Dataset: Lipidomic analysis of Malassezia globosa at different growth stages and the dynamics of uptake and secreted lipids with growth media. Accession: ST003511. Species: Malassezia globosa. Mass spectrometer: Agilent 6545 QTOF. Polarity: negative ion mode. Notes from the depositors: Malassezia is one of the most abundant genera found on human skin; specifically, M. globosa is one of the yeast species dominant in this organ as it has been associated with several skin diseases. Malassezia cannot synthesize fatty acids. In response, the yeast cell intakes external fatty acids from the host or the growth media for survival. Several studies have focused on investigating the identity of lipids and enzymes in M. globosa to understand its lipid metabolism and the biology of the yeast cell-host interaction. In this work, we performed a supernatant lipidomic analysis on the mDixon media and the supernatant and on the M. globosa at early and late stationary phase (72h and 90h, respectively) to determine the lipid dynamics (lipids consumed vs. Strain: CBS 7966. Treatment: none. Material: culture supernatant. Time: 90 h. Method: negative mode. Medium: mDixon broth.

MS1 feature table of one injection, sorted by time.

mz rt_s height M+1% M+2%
309.175 397 1.0e3 - -
474.278 398 2.6e3 - -
416.272 398 1.3e3 - -
337.207 398 1.3e3 31 -
297.154 399 1.0e3 - -
663.505 399 2.1e3 35 -
438.255 399 2.5e3 - -
417.324 399 1.5e3 - -
559.476 399 1.1e3 - -
423.295 400 2.1e3 40 -
223.029 400 2.0e3 - -
483.257 400 1.9e3 39 -
395.264 400 1.3e3 - -
381.233 400 1.1e3 - -
239.060 400 2.4e3 26 -
303.234 400 2.3e3 22 -
411.238 400 1.1e3 - -
132.015 400 1.5e3 - -
482.261 400 1.4e3 - -
467.247 401 1.4e3 - -
299.027 401 1.4e3 - -
105.018 401 2.1e3 - -
241.218 401 1.5e3 - -
957.582 401 1.2e3 43 -
174.828 402 1.8e3 - -
169.833 404 1.1e3 - -
234.026 404 1.4e3 - -
128.998 405 1.1e3 - -
171.832 406 1.1e3 - -
175.021 407 1.5e3 - -
146.012 407 1.2e3 - -
232.013 408 1.5e3 - -
174.024 408 1.4e3 - -
191.015 408 1.2e3 - -
235.023 408 1.0e3 - -
190.019 411 1.6e3 - -
174.007 412 2.5e3 - -
394.335 412 2.9e3 31 -
113.003 412 1.6e3 - -
177.002 412 1.3e3 - -
159.023 412 1.0e3 - -
112.007 413 1.1e3 - -
313.220 413 1.1e3 - -
233.009 414 2.3e3 - -
218.032 415 1.5e3 - -
267.234 416 3.1e3 20 -
231.013 417 1.2e3 - -
326.189 417 1.2e3 - -
128.999 417 1.0e3 - -
219.029 418 1.1e3 - -
249.021 418 1.8e3 - -
186.007 418 1.6e3 - -
245.029 418 1.0e3 - -
147.009 418 1.7e3 - -
461.118 419 1.1e3 - -
187.004 419 2.1e3 - -
982.990 420 2.3e3 - -
235.023 421 1.2e3 - -
329.250 421 1.5e3 - -
174.828 421 1.4e3 - -
246.026 423 1.3e3 - -
514.326 424 1.4e3 - -
143.901 424 1.4e3 - -
517.267 424 1.2e3 47 -
129.021 424 1.8e3 - -
447.279 424 1.1e3 - -
232.013 425 1.7e3 - -
221.024 425 1.1e3 - -
486.313 426 1.8e3 - -
201.023 426 2.0e3 - -
230.015 426 1.1e3 - -
635.133 427 1.3e3 - -
515.323 427 2.1e3 - -
206.014 427 1.0e3 - -
149.004 428 1.1e3 - -
103.002 428 1.9e3 - -
724.518 429 2.0e3 59 -
396.220 430 1.1e3 - -
207.010 430 1.1e3 - -
262.040 430 1.0e3 - -
234.026 430 1.0e3 - -
247.061 430 1.0e3 - -
246.027 432 1.5e3 - -
103.002 432 1.3e3 - -
488.312 433 1.5e3 - -
218.929 433 1.3e3 - -
559.331 433 1.0e3 - -
146.013 433 1.2e3 - -
202.999 434 9.9e2 - -
429.323 434 1.4e3 - -
247.024 434 1.3e3 - -
156.014 435 1.3e3 - -
561.403 435 1.3e3 - -
248.025 435 1.6e3 - -
517.375 435 1.5e3 - -
473.350 435 1.3e3 - -
130.000 435 2.7e3 - -
186.007 435 2.4e3 - -
262.038 436 1.2e3 - -
182.988 436 2.0e3 - -
